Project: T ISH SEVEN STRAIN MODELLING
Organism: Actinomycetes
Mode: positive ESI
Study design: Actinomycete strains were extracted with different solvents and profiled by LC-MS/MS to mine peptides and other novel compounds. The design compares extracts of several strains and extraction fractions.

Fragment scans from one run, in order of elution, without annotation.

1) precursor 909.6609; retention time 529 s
137.0439[3.1], 154.0496[2.0], 159.0309[2.6], 167.0612[2.4], 191.9039[1.8], 193.1615[2.0], 235.1993[2.4], 284.8122[6.7], 296.2214[2.0], 303.0163[2.7]
309.2806[9.6], 310.2827[1.9], 321.2318[2.3], 323.2559[15.9], 324.2501[2.6], 906.6813[3.3], 907.6497[3.6], 909.6660[100.0]

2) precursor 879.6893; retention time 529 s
97.0301[3.8], 133.0507[5.7], 152.0516[2.9], 157.1218[6.9], 207.1216[3.4], 244.1633[3.0], 250.1129[3.0], 284.8283[2.9], 285.8014[2.8], 309.2781[6.0]
310.2768[3.0], 312.2986[4.3], 313.3101[3.3], 356.0009[3.0], 366.0908[3.4], 575.4815[2.9], 877.6077[18.6], 879.6885[100.0]

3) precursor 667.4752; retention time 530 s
107.0842[5.0], 162.9009[4.2], 172.1181[3.7], 173.0090[3.6], 177.1646[3.8], 213.0693[4.0], 223.0573[3.6], 227.0304[4.2], 310.2804[3.8], 331.1643[4.9]
342.2050[4.1], 547.4616[6.2], 622.0200[23.3], 623.0486[3.7], 664.5557[5.0], 665.3978[4.1], 665.4651[13.4], 667.4775[100.0]

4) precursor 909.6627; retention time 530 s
97.0683[6.3], 137.0446[15.5], 159.0255[8.0], 206.1404[4.3], 268.1081[4.6], 285.1550[5.8], 309.2776[15.2], 310.2838[8.8], 311.2907[5.7], 323.2571[9.9]
369.2620[4.0], 571.3385[4.6], 905.6177[4.9], 905.7211[7.3], 906.7230[6.6], 907.6294[11.8], 907.6795[9.4], 909.6651[100.0]

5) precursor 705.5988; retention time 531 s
121.1080[4.6], 123.1176[5.3], 135.1183[3.6], 148.9561[3.8], 216.0567[3.6], 237.2237[4.3], 309.2793[12.5], 312.3074[4.2], 339.1852[3.7], 451.2312[3.8]
495.2792[4.3], 563.5045[21.3], 564.5053[19.3], 565.5114[5.8], 702.4778[5.1], 702.5133[6.3], 703.4516[3.6], 705.5993[100.0]

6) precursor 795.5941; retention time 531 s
117.0578[10.2], 134.1041[8.5], 139.0684[8.0], 158.1233[7.5], 167.1055[9.5], 169.0542[9.3], 192.0007[7.6], 222.1968[7.0], 250.2524[7.1], 319.2286[7.2]
323.2733[9.9], 520.4940[7.1], 549.4608[6.9], 791.5632[8.9], 793.5275[8.8], 793.5878[26.3], 793.6541[11.2], 795.6027[100.0]

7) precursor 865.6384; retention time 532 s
147.1128[4.6], 166.1278[4.0], 189.1364[4.3], 230.9226[4.9], 244.8787[6.3], 251.2400[4.3], 265.1734[5.8], 293.2143[4.1], 306.0982[4.5], 309.2845[8.3]
318.9796[5.0], 323.2556[4.7], 347.1503[4.4], 400.9758[4.1], 447.3795[4.7], 573.4536[4.0], 863.6186[6.3], 865.6329[100.0]

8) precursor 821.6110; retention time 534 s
109.0991[5.6], 196.1110[7.1], 209.1268[5.8], 225.9104[5.5], 245.8445[5.2], 282.2755[6.6], 284.2650[6.7], 314.0029[6.5], 323.2446[12.6], 461.0464[5.5]
501.3354[5.3], 534.3529[6.7], 559.4907[5.8], 573.4000[5.3], 601.4186[9.3], 632.5277[6.6], 760.5267[5.4], 821.6067[100.0]

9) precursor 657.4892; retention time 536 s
109.0995[4.7], 190.0698[4.9], 217.1353[5.4], 221.1470[4.7], 234.1109[4.4], 259.0566[4.4], 265.2569[6.5], 283.2270[4.4], 286.1843[5.0], 325.2998[5.3]
339.3199[5.6], 340.2952[4.5], 411.3617[10.5], 413.3635[5.1], 561.4812[4.7], 634.5056[5.4], 655.4729[77.4], 657.4879[100.0]

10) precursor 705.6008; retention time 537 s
109.1045[9.3], 111.1183[9.7], 119.0888[9.0], 139.1096[8.5], 160.0834[7.9], 164.1533[7.8], 193.1877[7.8], 205.1546[7.9], 296.2966[7.7], 309.2877[13.4]
310.2822[9.3], 323.2624[14.2], 489.6552[7.8], 563.5006[17.1], 564.5068[22.6], 565.5208[8.5], 702.5225[8.1], 705.6018[100.0]

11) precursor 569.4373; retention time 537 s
163.1492[3.9], 176.0910[4.7], 222.1139[3.6], 224.9829[4.2], 235.1102[3.1], 268.8204[3.1], 282.2798[4.1], 283.2643[3.4], 283.2903[3.3], 287.1494[4.1]
293.0817[3.7], 310.3028[4.7], 311.2979[6.6], 366.3807[3.3], 383.1298[3.7], 567.4440[3.4], 567.4859[3.3], 569.4388[100.0]

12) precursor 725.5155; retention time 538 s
121.0714[6.6], 157.1268[5.8], 164.0067[13.3], 167.0787[10.9], 209.1196[6.1], 215.1078[6.7], 219.2080[6.8], 229.1197[6.8], 273.1922[10.4], 283.2526[7.4]
297.1597[7.0], 309.2791[44.7], 313.0721[7.7], 421.2320[6.7], 667.4685[5.9], 722.5313[8.6], 723.4905[9.7], 725.5140[100.0]

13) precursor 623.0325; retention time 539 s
287.9490[4.8], 292.9227[4.7], 331.9550[11.0], 351.9612[11.1], 353.9544[6.8], 373.9678[4.6], 393.9689[26.9], 413.9757[14.2], 415.9720[14.8], 455.9847[23.1]
457.9826[5.9], 475.9917[20.8], 477.9878[39.2], 540.0055[100.0], 541.0082[11.5], 558.0157[24.1], 559.0219[5.5], 623.0306[80.8]

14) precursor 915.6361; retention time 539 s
110.0737[8.9], 111.1186[7.8], 127.1462[8.0], 137.0454[53.0], 138.0495[15.8], 152.0553[12.9], 171.1377[21.5], 190.9018[10.0], 241.1949[8.2], 249.0994[7.3]
265.2906[8.6], 309.2790[36.5], 310.2793[7.3], 317.3366[8.1], 323.2565[11.6], 350.2771[7.5], 911.7114[9.3], 915.6373[100.0]

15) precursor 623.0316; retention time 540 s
287.9478[7.5], 311.9471[7.3], 329.9550[6.2], 331.9547[13.5], 351.9629[11.0], 393.9688[18.9], 413.9777[14.0], 415.9715[12.7], 416.9637[4.6], 455.9872[16.6]
457.9844[7.2], 475.9920[26.0], 477.9900[38.0], 478.9832[4.7], 540.0053[100.0], 541.0068[14.3], 558.0182[35.4], 623.0320[94.4]

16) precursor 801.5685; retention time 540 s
121.1065[3.1], 171.1378[3.8], 172.1415[3.2], 283.2631[72.8], 284.2635[16.6], 311.2948[57.4], 312.3029[8.7], 337.2412[3.2], 355.0710[4.7], 799.5794[3.5]
801.5709[100.0]

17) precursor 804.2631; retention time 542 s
171.1373[5.2], 283.2622[100.0], 284.2650[14.9], 285.2643[4.7], 309.2745[7.3], 311.2927[83.1], 312.2984[16.1], 801.5647[6.0]

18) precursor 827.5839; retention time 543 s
109.0847[0.7], 142.9353[0.7], 159.0955[0.7], 171.1383[8.0], 172.1418[4.5], 177.1633[0.8], 218.0165[0.8], 227.1942[0.8], 309.2774[3.3], 310.2844[4.2]
311.2945[2.7], 323.2629[1.5], 367.3577[1.4], 383.1843[0.9], 545.3184[1.0], 823.5980[0.7], 825.6196[1.6], 827.5839[100.0]

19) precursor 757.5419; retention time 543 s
95.0862[7.7], 124.0400[6.1], 145.0985[5.6], 161.1322[6.2], 169.1223[6.2], 171.1348[12.6], 263.2613[8.1], 282.9378[5.6], 283.2587[8.5], 287.1431[11.0]
299.0636[6.1], 309.2763[5.4], 315.2019[5.4], 321.2454[5.1], 473.3245[5.7], 753.5455[7.8], 754.5499[8.2], 757.5371[100.0]

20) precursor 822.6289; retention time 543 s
171.1377[83.6], 172.1401[11.3], 283.2656[5.2], 309.2788[100.0], 310.2838[28.4], 311.2939[9.7], 335.2920[4.1], 367.3585[7.6], 764.5557[4.6], 820.5923[6.6]
822.6303[11.4]

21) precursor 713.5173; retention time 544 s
171.1155[1.0], 171.1381[0.9], 172.1396[0.9], 173.1458[1.0], 187.1506[1.1], 190.8975[1.3], 270.2778[1.0], 283.2636[1.9], 284.2669[1.2], 309.2797[1.9]
311.2906[1.3], 328.1186[0.8], 391.3445[0.8], 429.3230[0.8], 512.3930[0.8], 687.4156[1.0], 711.5232[1.4], 713.5167[100.0]

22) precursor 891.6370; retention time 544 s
133.0848[5.4], 134.0990[5.9], 137.0455[23.5], 146.9169[5.6], 153.0387[4.6], 162.9055[4.6], 203.1093[5.3], 211.1023[4.5], 242.1687[5.0], 307.2644[4.6]
315.0635[4.4], 319.2285[4.8], 367.3561[21.2], 368.3505[8.9], 499.2884[4.4], 697.3597[4.6], 889.6216[7.4], 891.6406[100.0]

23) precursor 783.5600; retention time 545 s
171.1365[3.2], 172.1393[2.0], 177.1090[0.6], 211.1405[0.6], 213.9723[0.6], 233.2151[0.6], 237.0125[1.6], 246.1988[0.7], 262.2516[0.9], 283.2626[1.8]
309.2803[3.3], 310.2849[2.7], 311.2903[3.4], 367.3560[7.5], 368.3635[2.1], 781.1973[0.9], 781.5219[0.6], 783.5591[100.0]

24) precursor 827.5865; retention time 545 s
136.0643[8.7], 177.1100[7.3], 181.0651[4.5], 309.2789[12.5], 311.2937[10.1], 367.3577[100.0], 368.3594[16.4], 411.3777[6.6], 827.5832[29.2]

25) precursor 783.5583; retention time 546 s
133.1039[1.9], 171.1355[8.5], 172.1386[2.2], 177.1101[3.3], 237.0103[2.6], 262.2540[8.6], 283.2603[5.4], 309.2832[3.7], 310.2827[4.9], 311.2892[5.5]
367.3556[47.1], 368.3634[12.8], 369.3702[2.3], 544.5056[2.4], 562.5167[1.9], 783.5593[100.0]

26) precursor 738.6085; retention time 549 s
97.1019[9.2], 133.0836[11.5], 171.1300[7.3], 177.1110[4.4], 195.0023[22.5], 262.2549[7.6], 280.2623[4.7], 309.2768[6.8], 367.3556[70.7], 368.3603[17.1]
393.3721[100.0], 394.3767[22.8], 437.4114[4.8], 735.6353[11.8], 736.5939[4.5], 736.6539[5.4], 738.6188[6.9]

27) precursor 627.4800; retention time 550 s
624.0353[0.9], 625.4648[10.6], 627.4804[100.0]

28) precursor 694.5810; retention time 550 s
133.0873[15.0], 155.0115[10.7], 169.1537[10.7], 171.1380[50.8], 172.1429[21.0], 309.2771[55.8], 310.2788[50.3], 311.2982[16.8], 335.2815[10.5], 367.3564[100.0]
368.3595[28.8], 393.3706[99.3], 394.3747[46.4], 565.2664[10.2], 612.4193[12.1], 691.5189[18.4], 692.5782[10.4], 694.5709[20.3]

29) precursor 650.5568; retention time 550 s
97.1022[15.4], 132.1007[9.5], 136.0574[9.8], 143.1025[9.7], 147.1157[11.2], 242.1797[9.0], 244.1495[9.4], 309.2802[13.4], 310.3201[12.6], 367.3545[100.0]
368.3596[39.6], 393.3733[60.5], 394.3960[10.3], 433.2225[12.2], 441.3526[9.2], 534.4656[9.8], 606.9805[9.0], 631.5871[9.5]

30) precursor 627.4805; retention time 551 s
151.1124[2.4], 175.1485[2.3], 190.8983[3.5], 200.0955[2.4], 204.1188[2.4], 282.2679[2.6], 284.8205[2.8], 303.0331[2.6], 309.2745[3.4], 310.3086[2.9]
340.3701[2.2], 462.2145[2.4], 557.4703[2.6], 624.0377[12.7], 624.4794[2.6], 625.0305[2.5], 625.4685[23.6], 627.4803[100.0]
